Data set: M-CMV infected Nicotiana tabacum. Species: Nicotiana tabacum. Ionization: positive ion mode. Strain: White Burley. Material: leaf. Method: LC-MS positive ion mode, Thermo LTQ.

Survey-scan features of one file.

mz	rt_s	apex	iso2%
235.2	86	2.3e4	-
221.2	86	4.2e4	-
226.1	87	1.1e5	-
168.0	87	9.8e4	-
236.0	87	7.5e4	-
260.3	87	6.0e4	-
204.2	87	5.9e4	-
296.0	87	2.7e4	-
344.2	87	2.5e4	-
253.1	87	2.1e4	-
188.1	87	8.7e4	-
322.2	87	8.4e4	-
391.2	87	3.1e4	-
286.3	87	2.8e4	-
217.2	87	2.3e4	-
307.0	88	9.7e4	-
166.0	88	7.2e4	-
214.1	89	8.7e4	-
324.0	89	4.3e4	-
410.1	89	3.8e4	-
154.1	89	2.1e4	-
284.1	90	4.4e4	-
91.9	90	2.1e4	-
314.2	90	2.1e4	-
277.2	91	2.0e4	-
252.1	91	2.8e4	-
327.0	91	4.2e4	-
589.9	91	3.6e4	-
207.3	91	3.6e4	-
346.1	91	3.2e4	-
524.8	91	2.3e4	-
479.2	91	2.2e4	-
413.1	92	7.0e4	7
82.8	92	5.8e4	-
157.1	92	5.3e4	-
167.0	92	4.7e4	-
288.2	92	4.3e4	-
315.0	92	2.5e4	-
587.2	92	3.9e4	-
89.1	92	2.7e4	-
410.0	93	5.3e4	-
262.1	93	5.0e4	-
86.1	93	3.2e4	-
154.1	93	2.1e4	-
284.1	93	9.4e4	-
292.2	93	4.8e4	-
680.1	93	3.2e4	-
111.0	93	2.6e4	-
229.3	93	2.6e4	-
300.1	94	2.2e4	-
446.1	94	5.3e4	-
375.2	94	3.7e4	-
251.3	94	2.3e4	-
324.2	95	2.4e4	-
84.0	95	7.7e4	-
209.3	95	3.1e4	-
127.1	95	2.7e4	-
224.1	95	2.3e4	-
143.1	95	2.0e4	-
152.1	96	3.2e4	-
294.1	96	2.9e4	-
146.1	96	7.2e4	-
242.1	97	3.4e4	-
147.1	97	2.6e4	-
189.1	97	2.6e4	-
204.1	97	4.9e4	-
124.1	97	4.7e4	-
256.2	97	2.8e4	-
292.2	97	2.6e4	-
328.1	97	2.4e4	-
390.7	97	2.3e4	-
85.1	97	2.3e4	-
92.0	97	2.1e4	-
210.0	98	1.1e5	-
91.0	98	8.1e4	-
240.2	98	2.9e4	-
101.0	98	2.2e4	-
304.1	98	8.2e4	-
203.1	98	4.6e4	-
295.9	98	3.7e4	-
174.2	99	4.1e4	-
361.3	99	3.1e4	-
226.2	99	2.6e4	-
374.3	99	4.6e4	-
323.5	99	2.2e4	-
249.2	99	2.1e4	-
221.1	99	6.6e4	-
194.1	99	3.3e4	-
267.3	100	3.7e4	-
191.1	100	3.0e4	-
105.1	100	2.8e4	-
134.1	100	2.1e4	-
375.4	100	4.6e4	-
188.1	100	3.1e4	-
371.2	100	2.9e4	-
131.1	100	2.2e4	-
222.1	100	2.1e4	-
320.0	101	5.7e4	28
160.2	101	4.2e4	-
340.3	101	3.1e4	-
268.1	102	2.6e4	-
328.1	102	2.5e4	-
119.0	102	3.5e4	-
175.0	102	2.9e4	-
212.9	102	5.0e4	-
457.1	102	2.1e4	-
275.2	102	2.1e4	-
356.1	103	3.4e4	-
292.3	103	6.6e4	-
358.1	104	8.6e4	-
494.6	104	7.6e4	-
741.2	104	6.7e4	-
148.0	104	4.4e4	-
217.1	104	3.2e4	-
366.1	104	6.7e4	-
538.3	104	5.5e4	14
162.1	104	4.2e4	-
206.1	104	3.0e4	-
359.1	104	2.7e4	-
234.1	104	2.2e4	-
214.2	104	2.2e4	-
282.2	105	6.1e4	-
413.3	105	3.9e4	-
134.0	105	3.5e4	-
177.1	105	2.2e4	-
392.2	105	2.3e4	-
131.1	105	2.1e4	-
200.1	105	5.0e4	-
281.2	105	2.8e4	-
262.1	106	4.0e4	-
270.1	106	1.2e5	-
209.2	106	6.4e4	-
243.3	106	3.3e4	-
373.1	106	2.4e4	-
275.3	106	2.2e4	-
321.2	107	2.8e4	-
91.0	107	7.5e4	-
236.2	107	3.5e4	-
158.2	107	2.3e4	-
318.1	108	5.3e4	-
184.1	108	4.7e4	-
114.1	108	2.2e4	-
237.0	109	9.5e4	-
439.0	109	8.7e4	15
166.1	109	6.2e4	-
242.1	109	4.2e4	-
190.1	109	4.2e4	-
307.1	109	2.5e4	-
277.2	109	2.3e4	-
286.3	110	3.2e4	-
374.2	111	7.4e4	-
201.0	111	3.3e4	-
363.6	111	3.1e4	-
296.0	111	3.7e4	-
464.3	111	3.5e4	-
130.1	111	2.0e4	-
101.0	111	2.7e4	-
193.1	111	2.7e4	-
536.5	111	2.3e4	-
185.1	112	7.3e4	-
282.2	112	5.2e4	-
144.1	112	3.5e4	-
364.2	112	2.9e4	-
243.1	112	2.7e4	-
219.2	112	3.1e4	-
427.3	112	3.0e4	-
298.2	113	4.6e4	-
303.4	113	4.1e4	-
186.1	113	3.7e4	-
195.9	113	1.1e5	-
295.2	113	2.7e4	-
322.3	114	9.6e4	-
302.3	114	4.9e4	-
452.0	114	4.4e4	-
305.1	114	2.5e4	-
343.3	114	7.8e4	-
342.4	114	3.6e4	-
246.2	114	3.1e4	-
450.0	114	2.4e4	-
245.0	114	2.4e4	-
573.6	114	2.3e4	-
345.0	114	7.0e4	-
247.1	114	4.5e4	-
485.5	114	3.4e4	-
339.0	115	1.1e5	-
338.1	115	7.8e4	-
337.1	115	6.4e4	-
335.7	115	3.9e4	-
336.3	115	2.9e4	-
257.3	115	2.8e4	-
444.0	115	8.4e4	-
514.7	115	3.5e4	-
715.5	115	3.0e4	-
534.2	115	2.6e4	-
431.2	115	2.6e4	-
637.4	115	2.5e4	-
484.1	115	2.3e4	-
443.3	115	2.1e4	-
82.8	116	8.8e4	-
713.8	116	5.9e4	-
352.9	116	5.3e4	-
392.2	116	4.2e4	21
329.2	116	3.2e4	-
430.1	116	3.0e4	-
906.6	116	2.6e4	-
225.2	116	9.5e4	19
297.1	116	4.2e4	-
265.1	116	2.7e4	-
267.2	116	2.1e4	-
432.1	116	2.1e4	-
298.2	116	5.1e4	-
100.0	116	5.0e4	-
391.2	116	3.8e4	-
192.1	116	2.4e4	-
235.1	117	7.3e4	-
236.1	117	2.9e4	-
304.1	117	7.8e4	-
180.1	117	6.8e4	-
266.2	117	3.7e4	-
449.3	118	6.9e4	-
221.1	118	3.7e4	-
219.2	118	8.5e4	-
194.2	118	8.0e4	-
246.2	118	3.3e4	-
220.2	118	3.2e4	-
237.1	118	2.9e4	-
400.1	118	9.7e4	-
242.3	118	9.0e4	-
232.1	118	5.9e4	-
105.1	119	8.3e4	-
309.2	119	2.0e4	-
153.2	120	6.9e4	-
153.9	120	3.0e4	-
438.2	120	2.8e4	-
401.1	120	2.7e4	-
311.2	120	2.7e4	-
265.6	120	2.5e4	-
339.2	120	7.6e4	11
649.0	120	5.0e4	-
448.0	120	3.4e4	-
408.2	120	2.2e4	-
206.1	120	3.5e4	-
224.1	120	2.4e4	-
284.2	121	2.5e4	-
232.2	122	7.9e4	-
203.1	122	6.0e4	-
230.2	122	4.7e4	-
217.2	122	3.9e4	-
414.0	122	3.6e4	19
226.1	122	3.3e4	-
211.3	122	2.6e4	-
179.1	123	2.6e4	-
101.0	123	2.4e4	-
184.1	123	8.4e4	-
449.3	123	8.3e4	10
178.1	123	6.6e4	-
252.1	123	4.8e4	-
268.2	123	3.4e4	-
321.2	123	2.6e4	-
165.1	123	2.2e4	-
188.1	124	4.0e4	-
189.1	124	3.8e4	-
233.2	124	3.4e4	-
533.7	124	3.0e4	-
303.4	124	2.8e4	-
285.2	124	2.4e4	-
325.3	124	2.2e4	-
306.2	124	3.6e4	-
316.3	124	1.1e5	-
182.1	124	4.4e4	-
218.1	125	4.7e4	-
346.2	125	2.8e4	-
100.0	125	2.5e4	-
307.1	125	3.0e4	-
461.1	126	9.3e4	8
242.2	126	7.8e4	-
261.2	126	3.3e4	-
319.2	126	3.0e4	-
483.8	126	1.2e5	-
238.1	126	7.8e4	-
341.2	126	3.2e4	-
483.0	126	3.0e4	-
542.3	126	2.4e4	-
529.0	126	2.2e4	16
388.2	127	2.7e4	-
254.2	127	4.6e4	-
385.2	127	4.1e4	-
231.2	128	9.9e4	-
295.9	128	5.5e4	-
214.2	128	4.0e4	-
257.1	128	3.5e4	-
256.3	128	2.3e4	-
203.1	129	1.1e5	-
332.3	129	6.0e4	-
286.4	129	2.2e4	-
252.1	129	8.7e4	-
212.1	129	4.6e4	-
359.3	129	3.0e4	-
336.1	129	2.5e4	-
213.1	129	2.3e4	-
229.0	129	8.3e4	-
449.3	129	3.5e4	-
295.2	129	3.1e4	-
247.2	129	2.9e4	-
208.1	131	5.0e4	-
209.4	131	2.7e4	-
202.1	131	1.1e5	-
253.2	131	3.5e4	-
280.2	131	8.1e4	-
130.1	131	5.8e4	-
387.4	132	5.6e4	-
246.2	132	4.4e4	-
187.1	132	2.3e4	-
147.0	132	3.3e4	-
294.2	132	2.9e4	-
324.2	132	2.3e4	-
104.0	133	5.7e4	-
726.6	133	3.3e4	-
177.1	133	2.3e4	-
158.2	134	9.7e4	-
300.3	134	6.6e4	-
334.1	134	4.9e4	-
483.3	134	4.3e4	18
206.1	134	3.7e4	-
599.6	134	3.4e4	-
688.5	134	2.6e4	-
257.3	134	2.6e4	-
330.1	134	2.2e4	-
307.3	134	5.4e4	-
204.2	134	4.7e4	-
303.4	134	4.6e4	-
361.4	134	3.7e4	-
450.2	134	2.5e4	-
480.3	134	2.1e4	-
439.0	134	5.8e4	-
146.1	134	5.4e4	-
306.2	134	3.7e4	-
554.3	135	4.6e4	-
439.3	135	2.4e4	-
371.2	135	2.3e4	-
283.1	135	2.1e4	-
232.2	135	8.3e4	-
488.0	135	6.6e4	-
441.1	135	4.7e4	-
370.2	135	3.5e4	-
848.2	135	2.7e4	-
395.3	135	2.5e4	-
312.3	135	2.5e4	-
568.4	135	2.5e4	-
486.7	135	2.1e4	-
620.6	136	3.7e4	-
835.1	136	2.1e4	-
417.4	136	4.3e4	-
82.8	136	7.2e4	-
412.4	136	2.9e4	-
617.4	136	2.1e4	-
870.1	137	4.3e4	-
871.1	137	4.3e4	-
277.7	137	3.6e4	-
227.2	137	1.0e5	-
431.0	137	7.2e4	-
667.3	137	2.1e4	-
218.2	138	1.2e5	-
534.1	138	2.5e4	-
117.0	138	2.3e4	-
162.1	138	2.2e4	-
298.1	138	8.1e4	-
284.1	138	3.7e4	-
261.2	138	3.7e4	-
334.0	138	2.4e4	-
239.3	138	2.3e4	-
270.1	139	4.9e4	-
274.2	139	2.5e4	-
164.1	139	9.0e4	-
303.5	139	3.7e4	-
253.2	139	2.4e4	-
165.0	139	2.2e4	-
295.2	140	8.1e4	-
351.3	140	7.9e4	13
208.1	140	6.9e4	-
236.1	140	3.1e4	-
213.0	140	2.3e4	-
322.3	140	2.3e4	-
545.2	140	8.4e4	-
296.0	140	5.3e4	-
188.0	140	3.9e4	-
194.0	141	8.1e4	-
726.5	141	5.0e4	-
730.6	141	4.1e4	8
442.1	141	2.9e4	-
312.2	141	2.4e4	-
730.5	141	4.3e4	-
387.1	141	4.0e4	-
564.4	141	3.7e4	-
254.2	141	3.3e4	-
244.3	141	2.4e4	-
300.3	141	9.0e4	-
301.2	141	5.0e4	-
342.1	141	3.8e4	-
599.5	141	2.9e4	-
